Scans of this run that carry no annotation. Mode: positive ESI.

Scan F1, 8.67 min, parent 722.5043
(685.4368 100); (664.4525 17); (663.4594 16); (607.3934 15); (551.3284 13); (495.2689 11); (686.4417 8); (439.1964 5); (670.5741 5); (136.0680 5); (541.0663 5); (176.0631 5); (519.2656 5); (609.2801 5)

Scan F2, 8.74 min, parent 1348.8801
(685.4366 100); (686.4373 38); (687.4386 15); (1348.8972 10); (664.4675 9); (663.4581 9); (421.3257 9); (589.2501 8); (687.3356 8); (443.2633 8); (140.0715 7); (587.0517 7); (689.4572 7); (1083.6482 7)

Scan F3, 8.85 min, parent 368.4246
(368.4215 100); (324.3231 46); (165.0842 15); (117.8942 15); (123.1204 14); (109.0984 12); (291.1025 12); (325.3240 12); (165.1302 11); (187.0897 11); (115.0217 11); (322.3287 10); (326.3420 9); (98.9141 9)

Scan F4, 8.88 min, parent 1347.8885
(685.4343 100); (686.4311 52); (687.4430 33); (663.4510 20); (664.4660 18); (685.0752 11); (1347.8770 11); (726.4716 9); (686.5381 9); (200.1302 9); (607.3911 8); (649.6079 7); (727.4739 7); (1083.5101 7)

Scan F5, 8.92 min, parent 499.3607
(499.3618 100); (184.8828 17); (497.3356 14); (335.2205 13); (234.0815 12); (125.0958 11); (413.2114 11); (127.0398 11); (435.7232 11); (463.2672 11); (95.0828 10); (184.9126 10); (287.3195 10); (399.1532 10)

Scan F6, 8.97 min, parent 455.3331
(455.3340 100); (176.0679 13); (349.2546 9); (95.0886 8); (365.1881 8); (171.1828 7); (384.2232 7); (271.0161 7); (393.1826 7); (352.3599 7); (366.9644 7); (388.1454 7); (435.2795 7); (61.0918 6)

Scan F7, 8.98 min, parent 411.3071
(411.3089 100); (251.1730 16); (371.1535 13); (215.1841 11); (170.1025 11); (94.0312 10); (184.0729 9); (193.1140 9); (252.1848 9); (322.2109 9); (206.1962 8); (250.1739 8); (109.1047 8); (147.0471 8)

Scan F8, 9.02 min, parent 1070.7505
(685.4341 100); (411.3072 65); (686.4363 58); (221.1736 41); (236.1628 38); (250.1758 37); (406.3318 31); (362.3026 25); (405.3007 24); (266.1732 23); (687.4390 21); (408.3109 21); (222.1775 20); (405.3351 15)

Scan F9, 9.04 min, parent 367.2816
(324.3266 100); (325.3270 40); (304.1898 34); (123.1162 34); (367.2819 32); (158.0028 30); (159.0264 24); (307.7436 24); (315.9016 23); (267.2758 21); (123.8938 18); (301.2223 18); (352.2821 18); (325.2015 14)

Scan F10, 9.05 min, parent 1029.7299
(367.2813 100); (685.4340 62); (368.2833 22); (686.4348 18); (365.1390 16); (687.4335 13); (368.4264 10); (366.1771 9); (1026.6658 9); (369.1854 8); (369.3006 8); (368.3470 7); (369.3883 7); (370.3008 7)

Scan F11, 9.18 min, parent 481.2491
(481.2492 100); (425.1868 15); (425.2565 9); (245.1163 8); (152.0335 8); (329.1252 8); (427.2311 8); (314.1628 8); (381.1679 8); (435.2770 7); (347.3008 7); (213.1252 7); (309.1129 6); (399.1826 6)

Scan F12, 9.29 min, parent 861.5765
(199.1312 100); (381.3007 14); (686.4364 13); (685.4451 13); (69.9164 12); (117.0905 11); (284.8181 11); (157.1267 11); (233.1762 9); (696.4223 9); (203.1220 9); (591.5483 9); (202.0723 9); (200.1338 8)

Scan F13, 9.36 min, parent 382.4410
(382.4407 100); (214.2528 33); (324.3318 14); (242.2827 12); (117.0390 10); (145.0605 9); (215.2508 9); (221.2246 9); (310.2000 9); (142.1257 8); (257.1266 8); (325.1691 8); (212.2433 8); (65.8953 7)

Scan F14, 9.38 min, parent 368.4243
(368.4249 100); (324.3261 18); (325.3296 13); (366.3859 10); (91.0539 9); (297.1713 9); (250.0136 8); (157.1043 8); (185.1317 8); (123.1182 7); (189.1592 7); (231.0924 7); (339.2117 7); (305.8108 6)

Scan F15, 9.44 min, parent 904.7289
(242.2833 100); (663.4509 29); (241.1064 28); (607.3769 21); (664.4616 21); (552.3168 17); (900.5112 16); (243.2921 15); (607.4195 14); (243.1189 14); (292.2122 14); (299.0653 13); (117.0946 12); (87.0433 12)

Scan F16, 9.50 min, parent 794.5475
(607.3879 100); (663.4539 98); (130.1574 81); (551.3283 67); (664.4520 59); (608.3923 41); (495.2686 38); (686.4479 25); (552.3268 25); (665.4616 25); (244.1637 23); (791.5405 19); (685.4014 17); (214.1386 17)

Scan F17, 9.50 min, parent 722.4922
(685.4348 100); (607.3879 14); (686.4368 13); (663.4465 8); (551.3268 8); (664.4597 8); (608.3924 7); (552.3300 4); (495.2658 4); (496.2643 3); (579.5296 2); (685.5829 2); (665.4545 2); (719.4628 2)

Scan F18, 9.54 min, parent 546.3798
(546.3811 100); (183.0604 41); (434.2562 36); (544.3516 30); (544.4231 29); (165.0495 26); (201.0795 23); (121.0689 20); (295.1462 20); (117.0777 18); (517.3551 17); (435.2495 17); (543.4238 17); (175.0356 16)

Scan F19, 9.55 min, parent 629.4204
(355.0700 100); (371.1027 72); (223.0655 44); (175.1302 39); (372.0995 35); (356.0720 34); (430.0989 31); (445.1163 31); (568.4086 26); (168.0594 24); (359.0338 23); (185.0831 23); (441.2477 22); (308.1432 22)

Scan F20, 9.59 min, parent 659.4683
(495.2653 100); (551.3274 86); (607.3901 54); (439.2036 38); (659.4699 15); (608.3914 11); (552.3284 11); (551.3961 6); (657.3536 5); (537.6388 5); (271.2057 4); (445.7180 4); (136.0583 4); (145.0578 4)

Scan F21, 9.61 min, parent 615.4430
(615.4457 100); (612.9402 10); (188.1000 9); (174.1161 9); (157.0894 9); (291.0825 9); (612.3890 8); (341.2986 8); (109.0965 7); (108.0876 7); (330.1637 7); (308.1550 7); (519.1653 7); (284.8015 7)

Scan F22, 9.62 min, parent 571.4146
(571.4180 100); (403.1969 11); (389.2431 9); (319.1746 7); (284.2938 7); (348.3082 7); (117.0949 7); (569.3649 7); (545.3790 6); (161.0129 6); (569.3084 6); (160.9196 6); (200.1272 6); (334.2071 6)

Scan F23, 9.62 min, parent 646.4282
(646.4278 100); (534.3068 31); (404.2096 28); (586.4051 24); (281.1564 20); (474.2811 20); (234.1480 18); (133.0929 18); (262.1498 17); (121.0186 17); (283.1118 16); (130.1581 15); (597.4135 14); (535.3091 14)

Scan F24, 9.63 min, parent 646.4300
(646.4288 100); (234.1483 27); (534.3019 22); (587.4255 22); (280.1512 18); (281.1595 17); (262.1440 13); (474.2879 13); (475.2877 12); (239.0877 10); (149.0625 10); (586.4067 10); (252.1184 10); (474.3737 9)

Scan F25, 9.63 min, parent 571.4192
(571.4196 100); (133.0846 11); (494.2741 7); (271.1740 7); (175.0964 7); (284.3024 7); (120.0803 6); (149.0649 6); (225.1123 6); (177.1198 6); (412.3282 6); (286.9903 5); (263.2000 5); (238.1388 5)

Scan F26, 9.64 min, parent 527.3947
(527.3918 100); (357.1498 6); (471.5721 5); (331.1729 5); (283.2600 5); (97.0627 5); (269.1416 5); (347.0967 5); (133.0886 5); (500.3876 5); (121.0998 4); (319.0225 4); (165.1690 4); (256.2703 4)

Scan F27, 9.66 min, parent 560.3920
(560.3928 100); (448.2655 33); (179.0667 18); (197.0791 17); (177.0898 15); (558.3796 15); (449.2700 15); (503.3267 13); (446.2425 11); (236.1250 10); (181.1229 9); (451.2323 9); (193.1173 9); (237.1295 9)

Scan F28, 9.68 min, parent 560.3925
(560.3933 100); (448.2672 29); (558.3762 29); (446.2511 20); (153.0890 16); (236.1271 16); (179.0642 11); (208.1339 11); (216.1000 11); (197.0796 11); (182.1197 10); (334.1274 10); (558.4419 10); (449.2664 9)

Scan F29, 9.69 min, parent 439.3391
(439.3392 100); (337.2380 9); (329.2580 8); (437.2418 8); (437.1891 8); (175.0305 8); (177.1646 8); (153.1628 7); (270.3199 7); (130.1610 7); (189.1568 7); (141.1275 6); (352.1292 6); (254.2437 6)

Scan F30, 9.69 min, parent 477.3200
(311.2953 100); (477.3174 99); (365.1934 46); (312.2968 24); (475.4092 17); (475.2785 16); (193.0453 15); (127.1096 15); (290.2287 14); (125.0627 13); (136.0447 13); (153.0577 13); (120.0845 13); (154.0596 12)

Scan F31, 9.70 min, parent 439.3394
(439.3394 100); (437.2204 9); (207.1282 5); (265.0509 5); (111.0445 5); (85.0906 5); (213.1625 5); (264.1552 5); (142.0666 5); (156.8678 5); (153.0963 5); (271.3178 5); (206.9337 5); (135.0033 5)

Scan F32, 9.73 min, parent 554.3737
(254.1374 100); (236.1309 89); (554.3748 50); (252.1193 31); (551.6334 28); (234.1082 28); (255.1437 23); (386.2212 19); (552.6313 19); (498.3631 18); (441.2800 17); (551.3845 17); (552.3758 16); (149.0962 16)

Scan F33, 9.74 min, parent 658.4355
(607.3873 100); (551.3262 44); (203.1274 37); (200.1225 32); (658.4285 23); (87.0441 21); (489.3796 21); (115.0965 18); (203.1675 18); (258.1668 18); (175.1292 17); (186.1258 17); (291.2148 17); (157.1256 16)

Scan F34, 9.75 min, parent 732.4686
(732.4688 100); (687.4420 82); (672.4406 44); (688.4471 38); (686.4420 29); (306.1731 23); (288.1566 20); (663.4567 16); (157.1243 15); (687.5432 14); (227.1236 13); (552.3416 13); (730.5064 13); (729.4848 13)

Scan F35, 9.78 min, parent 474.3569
(474.3567 100); (471.3235 36); (155.0654 20); (472.3378 19); (362.2315 17); (119.0888 14); (197.0820 13); (264.2681 13); (153.0562 13); (183.0792 12); (162.0564 12); (362.2767 12); (125.0559 11); (165.1457 11)

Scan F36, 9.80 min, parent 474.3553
(474.3552 100); (362.2316 80); (363.2357 14); (153.0525 13); (471.3242 12); (417.3605 12); (169.0827 12); (171.0652 12); (243.2550 10); (250.1070 9); (413.2708 9); (97.0313 8); (249.0687 8); (472.3293 8)

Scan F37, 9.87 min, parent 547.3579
(157.0828 100); (413.2645 99); (301.1409 24); (414.2634 22); (347.2546 17); (158.0923 14); (385.1741 14); (111.0924 13); (381.2514 13); (294.2037 12); (415.2681 12); (89.0579 12); (217.1684 12); (282.9788 12)

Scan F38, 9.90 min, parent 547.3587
(157.0843 100); (413.2633 96); (371.1533 48); (264.1674 41); (414.2649 39); (80.9483 38); (128.1085 35); (528.4913 34); (545.4100 33); (184.8853 30); (399.2044 30); (168.0989 30); (531.4431 30); (345.7633 29)

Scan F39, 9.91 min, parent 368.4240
(368.4242 100); (324.3260 13); (183.1854 9); (325.3292 8); (153.0764 7); (163.9089 7); (109.1026 6); (284.9053 6); (297.1370 6); (184.1862 6); (366.3668 6); (142.9397 5); (338.3335 5); (247.8776 5)

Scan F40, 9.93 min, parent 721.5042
(685.4343 100); (607.3901 44); (551.3301 32); (663.4523 32); (664.4616 25); (495.2654 22); (552.3295 11); (665.4564 10); (496.2644 10); (608.3992 10); (439.2119 9); (686.4212 8); (496.3287 7); (497.2690 7)

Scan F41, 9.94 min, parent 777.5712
(777.5704 100); (607.3961 43); (663.4492 26); (117.0909 21); (551.3364 17); (664.4600 17); (233.1763 14); (495.2651 13); (85.0997 13); (175.1357 13); (187.1281 13); (133.0838 12); (414.2757 12); (231.1713 11)

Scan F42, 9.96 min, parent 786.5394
(786.5305 100); (124.0872 49); (663.4530 41); (175.1318 35); (215.1420 33); (186.1270 33); (157.1244 31); (122.0970 30); (117.0923 30); (233.1766 25); (261.1685 22); (125.0868 21); (245.1748 20); (273.1920 20)

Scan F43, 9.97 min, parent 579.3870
(579.3827 100); (577.3747 26); (101.0930 23); (467.2551 17); (409.1729 16); (199.0797 16); (227.1897 16); (121.1040 13); (185.8873 13); (193.9522 13); (387.3943 13); (94.0429 13); (240.1428 12); (217.0752 12)

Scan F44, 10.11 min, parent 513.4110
(513.4113 100); (256.2624 8); (457.2799 6); (458.2690 6); (345.1631 6); (86.0962 4); (402.2321 4); (371.1559 4); (274.2747 4); (283.2582 4); (469.3078 4); (123.1024 4); (90.9777 4); (211.0942 4)

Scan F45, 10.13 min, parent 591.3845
(591.3854 100); (481.2778 37); (213.0754 33); (193.0498 31); (589.4402 30); (269.1308 29); (533.3868 27); (479.2555 23); (589.3529 23); (327.3346 21); (574.3221 21); (196.0699 19); (589.3664 19); (310.3100 18)

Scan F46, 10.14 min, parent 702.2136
(355.0692 100); (299.0611 68); (357.0655 45); (356.0687 43); (223.0648 37); (429.0896 36); (359.0287 33); (373.0721 28); (274.2819 21); (149.0425 20); (371.1003 19); (577.4946 19); (699.3992 18); (269.9696 17)

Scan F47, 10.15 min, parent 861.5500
(415.1733 100); (471.2364 90); (527.2997 82); (528.2989 34); (472.2383 33); (581.2358 33); (637.2955 28); (563.2276 24); (731.4111 23); (416.1795 21); (619.2859 20); (529.3050 18); (582.2327 16); (675.3560 16)

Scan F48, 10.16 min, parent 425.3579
(425.3591 100); (269.2124 8); (332.8778 8); (408.4204 7); (169.1030 7); (182.1440 7); (265.0794 7); (383.3544 6); (423.2036 6); (137.1317 5); (277.1339 5); (294.8657 5); (263.0604 5); (407.3404 5)

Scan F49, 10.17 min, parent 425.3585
(425.3593 100); (407.3710 4); (95.0846 4); (110.8934 4); (119.0842 4); (118.0819 3); (327.1392 3); (391.9648 3); (413.3604 3); (79.0564 3); (122.1054 3); (293.2428 3); (293.1611 3); (304.1993 3)

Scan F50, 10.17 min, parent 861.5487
(471.2356 100); (527.3002 81); (415.1748 80); (581.2372 52); (528.3057 40); (637.2962 34); (563.2172 25); (861.5477 24); (416.1763 23); (619.2892 23); (583.3554 23); (675.3458 22); (620.2865 20); (472.2404 19)

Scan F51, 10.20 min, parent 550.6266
(550.6260 100); (95.0110 12); (515.4569 11); (287.1475 10); (350.9244 10); (135.0168 10); (548.3441 10); (255.0774 10); (58.0496 9); (255.1600 9); (125.1357 9); (255.1250 9); (194.0543 9); (517.4492 9)

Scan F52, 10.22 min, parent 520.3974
(250.1433 100); (520.3959 59); (190.1214 32); (251.1454 29); (191.1076 29); (192.1087 19); (278.1393 19); (208.1300 16); (242.2821 16); (296.1450 15); (208.1492 14); (133.1008 14); (298.1659 13); (517.4114 13)

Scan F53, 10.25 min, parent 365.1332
(178.2320 100); (346.1811 96); (145.0721 78); (283.3133 74); (184.8961 71); (219.1386 71); (321.1872 64); (363.3247 64); (324.3300 59); (197.0564 58); (341.0993 58); (257.2631 54); (203.1699 52); (166.1842 51)

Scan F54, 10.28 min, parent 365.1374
(166.1591 100); (324.1336 94); (173.0240 87); (81.0665 84); (158.9660 82); (363.1662 81); (168.0914 78); (183.1810 76); (213.1129 76); (326.1446 72); (183.1915 71); (276.2446 68); (165.0153 66); (196.8587 65)

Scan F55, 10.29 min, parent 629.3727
(629.3695 100); (432.2316 17); (125.1316 12); (448.2957 12); (320.1096 12); (247.2025 11); (461.3149 11); (99.0844 11); (521.3060 11); (609.5791 11); (576.9231 11); (432.3034 10); (519.3425 10); (403.3472 10)

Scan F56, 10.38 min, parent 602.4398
(602.4392 100); (600.4202 23); (490.3134 22); (225.0779 17); (491.3192 11); (488.2957 7); (378.1785 6); (489.3075 6); (360.1765 5); (433.2581 5); (129.0513 5); (377.2462 4); (379.2038 4); (409.2662 4)

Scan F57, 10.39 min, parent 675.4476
(675.4458 100); (157.1222 31); (264.1815 28); (206.1512 23); (673.4764 22); (661.4576 21); (673.5330 18); (117.0927 17); (186.1398 17); (672.4669 16); (233.1733 16); (177.1138 15); (132.0997 15); (159.1521 15)

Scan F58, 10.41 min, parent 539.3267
(497.2804 100); (498.2835 32); (539.3220 24); (299.3078 23); (282.2792 17); (441.2197 16); (371.1609 14); (500.2752 12); (442.2178 12); (537.2611 10); (537.3016 8); (118.0932 8); (251.1691 8); (385.1509 8)

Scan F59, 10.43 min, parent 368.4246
(368.4234 100); (324.3272 11); (326.2640 6); (197.1382 6); (97.0079 6); (183.1845 6); (362.0240 6); (349.3188 5); (110.0915 5); (176.0711 5); (325.3344 5); (366.3602 4); (184.8943 4); (284.2978 4)

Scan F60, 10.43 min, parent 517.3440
(363.1729 100); (307.1091 89); (251.0504 44); (419.2365 39); (515.3602 35); (364.1736 32); (475.3099 13); (390.9912 13); (195.0959 13); (429.2795 13); (515.3203 12); (253.1833 12); (347.0857 12); (347.1767 11)

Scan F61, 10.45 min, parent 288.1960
(288.1941 100); (175.0634 73); (186.0523 34); (147.0689 34); (286.1761 25); (176.0679 22); (188.0728 15); (224.2396 13); (123.1209 12); (195.9040 12); (146.0605 11); (133.0521 11); (114.0840 10); (118.0653 10)

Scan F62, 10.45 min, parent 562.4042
(310.3094 100); (559.3865 80); (363.1706 79); (307.1092 62); (515.3145 56); (560.3826 50); (475.2971 42); (560.5234 41); (364.2233 40); (407.1059 40); (477.2668 37); (211.1565 36); (326.1388 34); (501.4785 34)

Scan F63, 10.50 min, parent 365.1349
(189.1514 100); (157.9329 98); (305.1512 97); (109.1029 95); (142.1638 88); (184.8941 74); (184.1812 64); (323.1366 58); (184.1596 55); (226.9533 50); (180.0766 47); (284.2888 47); (298.9875 45); (363.2503 35)

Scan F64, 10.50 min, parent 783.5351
(203.1285 100); (258.1590 83); (200.1216 72); (233.1757 69); (87.0452 63); (783.5391 61); (215.1440 45); (261.1728 42); (291.2163 35); (302.2032 33); (417.2471 32); (294.8803 32); (229.1402 31); (287.1798 29)

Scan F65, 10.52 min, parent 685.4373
(685.4334 100); (519.3658 33); (683.4323 29); (683.5059 13); (628.9409 12); (313.1922 11); (342.2138 11); (629.3766 11); (383.1998 10); (611.4062 10); (525.3443 10); (175.1331 10); (233.1674 10); (288.1294 10)

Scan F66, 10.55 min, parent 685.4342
(685.4369 100); (683.4280 75); (331.2067 13); (455.3092 13); (176.0653 12); (273.1903 12); (519.3637 12); (157.0968 11); (164.0210 11); (268.2448 11); (667.1126 11); (682.4004 11); (132.1108 10); (146.9147 10)

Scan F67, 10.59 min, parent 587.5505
(587.5483 100); (585.4820 11); (585.3633 10); (248.9688 8); (375.1797 7); (568.8591 7); (280.1415 6); (544.4571 6); (258.1963 6); (303.3070 6); (508.3438 6); (528.4391 6); (467.2010 5); (166.0876 5)

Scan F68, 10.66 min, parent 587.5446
(587.5472 100); (585.4588 14); (585.4238 9); (455.3211 7); (585.5257 6); (585.2977 5); (293.0965 5); (284.8210 5); (472.3042 5); (585.3531 5); (477.3899 5); (162.0459 5); (382.0902 5); (572.1133 5)

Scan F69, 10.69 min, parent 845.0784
(845.0848 100); (186.1263 41); (843.5668 36); (233.1735 29); (244.1619 25); (273.1901 22); (842.5986 22); (203.1303 19); (331.7254 17); (360.2509 17); (447.3103 16); (194.1124 15); (291.2233 14); (359.7492 14)

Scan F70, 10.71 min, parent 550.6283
(550.6254 100); (497.2819 15); (386.1826 12); (85.1035 12); (135.0065 11); (265.2388 11); (268.2942 11); (547.4988 11); (138.1419 10); (268.1932 10); (163.0908 9); (529.1011 9); (109.1008 9); (164.0773 9)

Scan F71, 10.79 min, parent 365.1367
(90.9801 100); (196.8591 84); (97.1018 79); (128.1427 67); (135.0057 66); (363.3374 63); (95.0861 58); (324.3204 58); (179.1068 57); (313.0604 53); (321.8799 51); (351.2868 51); (265.1450 43); (347.4040 43)

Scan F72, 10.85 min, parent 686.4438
(686.4399 100); (683.4373 48); (684.4398 38); (389.1259 33); (331.2269 31); (569.3940 26); (286.1218 25); (271.1082 24); (603.4349 23); (487.2671 22); (646.3646 22); (371.1622 22); (457.2761 21); (616.0948 21)

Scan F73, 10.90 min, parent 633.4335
(633.4380 100); (631.4039 44); (521.3089 37); (409.1889 27); (522.3168 27); (518.3647 21); (243.2832 17); (631.4790 16); (157.1196 16); (153.0473 15); (178.0973 14); (521.3547 14); (577.3795 14); (102.1291 14)

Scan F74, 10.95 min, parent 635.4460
(635.4505 100); (633.4355 28); (523.3165 18); (633.5085 11); (521.3052 9); (130.1619 8); (522.7850 7); (347.3286 6); (617.4208 6); (403.2940 6); (524.3271 6); (101.0608 6); (121.0599 6); (468.2047 6)

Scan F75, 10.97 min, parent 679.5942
(677.5515 100); (549.4240 71); (605.5027 52); (679.5975 48); (661.5739 39); (550.4276 28); (607.5214 28); (552.4393 23); (606.5151 23); (166.1608 20); (677.6323 20); (605.1506 19); (117.1175 18); (486.1022 18)

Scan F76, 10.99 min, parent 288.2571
(288.2572 100); (175.0999 46); (186.0959 31); (188.1098 30); (189.1198 25); (176.1036 19); (187.0966 19); (146.0927 14); (186.8907 14); (184.1103 12); (108.1046 11); (82.9637 11); (183.9588 11); (184.1449 11)

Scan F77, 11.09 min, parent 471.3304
(471.3275 100); (176.0631 26); (469.3778 22); (81.0738 17); (242.9544 16); (257.0089 15); (166.1693 14); (171.9773 14); (227.1988 14); (427.3535 13); (116.0551 13); (186.9052 13); (427.2877 13); (132.9875 12)

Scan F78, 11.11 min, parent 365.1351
(130.1598 100); (256.2622 73); (100.1158 71); (121.0666 66); (109.1026 63); (312.3277 59); (363.1621 59); (347.1585 57); (287.8251 51); (240.9686 49); (80.9465 46); (323.1678 43); (170.0998 42); (184.8855 41)

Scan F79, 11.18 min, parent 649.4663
(649.4658 100); (647.4485 89); (537.3454 38); (213.0721 16); (535.3226 15); (590.4661 15); (434.2866 14); (647.5518 14); (211.0592 13); (646.5040 12); (213.0963 12); (496.5492 12); (589.4454 12); (176.0696 11)

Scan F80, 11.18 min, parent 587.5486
(587.5503 100); (108.8499 18); (438.2852 17); (186.1319 17); (585.5154 16); (117.0940 16); (554.8834 16); (116.9469 15); (220.1740 15); (215.1442 15); (405.6752 15); (488.3527 15); (523.2654 15); (547.5046 15)

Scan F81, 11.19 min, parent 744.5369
(744.5388 100); (186.1237 23); (452.2985 18); (216.9247 16); (742.5239 16); (632.4135 16); (157.0889 15); (258.1613 15); (300.2062 15); (552.3436 15); (371.0980 14); (135.0822 14); (132.1045 14); (371.1554 14)

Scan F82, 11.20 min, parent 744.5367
(744.5363 100); (216.9229 15); (496.3259 13); (525.3528 12); (742.5238 12); (272.7010 11); (287.1513 11); (633.4241 11); (87.0472 11); (433.2292 11); (216.1710 10); (241.1758 10); (509.3916 9); (631.4254 9)

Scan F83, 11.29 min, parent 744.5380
(744.5399 100); (742.5194 16); (684.5170 12); (244.1301 12); (685.5196 11); (688.5032 10); (305.1794 9); (308.1474 9); (251.0921 9); (682.5064 8); (572.3890 7); (62.9186 7); (288.2036 7); (633.4076 7)

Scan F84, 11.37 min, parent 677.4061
(677.4057 100); (202.1233 19); (488.0744 16); (163.1464 16); (653.4438 16); (647.4208 14); (117.0906 14); (313.2747 14); (337.1209 14); (358.0965 14); (674.5825 14); (176.0628 13); (335.2511 13); (271.0197 13)

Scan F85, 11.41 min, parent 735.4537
(735.4496 100); (497.2849 29); (306.1436 25); (507.3249 20); (283.2592 17); (733.5478 16); (261.1514 16); (288.1963 15); (678.4353 15); (87.0426 14); (494.8076 14); (263.2315 14); (585.4813 14); (720.3524 14)

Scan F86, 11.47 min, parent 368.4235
(368.4237 100); (324.3246 17); (183.1825 9); (123.1266 6); (314.6647 5); (225.7916 5); (325.3208 5); (305.2886 5); (236.1415 4); (295.1143 4); (338.3690 4); (162.9909 4); (309.0688 4); (300.1558 4)

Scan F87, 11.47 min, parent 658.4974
(658.4969 100); (656.4845 39); (546.3702 28); (544.3576 12); (547.3861 9); (432.2245 7); (227.0899 6); (545.3611 6); (179.0687 6); (601.4398 6); (389.2769 5); (356.2391 5); (409.7665 5); (197.0896 5)

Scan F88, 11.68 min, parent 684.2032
(359.0293 100); (221.0872 65); (341.0168 56); (299.0613 53); (225.0406 34); (360.0312 32); (239.0927 29); (342.0169 29); (281.0503 28); (431.0914 28); (430.0900 27); (495.2653 27); (282.0541 25); (684.2067 25)

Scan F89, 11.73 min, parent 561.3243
(559.3811 100); (561.3248 61); (559.5154 55); (559.4623 22); (559.3397 19); (515.3190 18); (107.9690 17); (312.3646 16); (263.2387 15); (371.1587 15); (215.0098 15); (86.0985 14); (225.0378 14); (512.3312 14)

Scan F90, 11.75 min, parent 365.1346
(90.9769 100); (104.0055 99); (158.9657 96); (247.0389 91); (109.1086 87); (190.0648 87); (249.0615 84); (240.0927 81); (256.2690 77); (176.0622 74); (295.1863 72); (349.3616 70); (363.1501 70); (183.1835 62)

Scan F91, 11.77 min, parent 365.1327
(125.0907 100); (109.1020 89); (158.9577 73); (263.1270 70); (136.0855 69); (305.1524 66); (184.9819 63); (324.3395 56); (349.3494 46)

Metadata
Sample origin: Staphylococcus aureus
Mass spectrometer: maXis
Material: bacterial culture
Title: Microbial Demo Data ASM 2017
Keywords: P. aeruginosa
Repository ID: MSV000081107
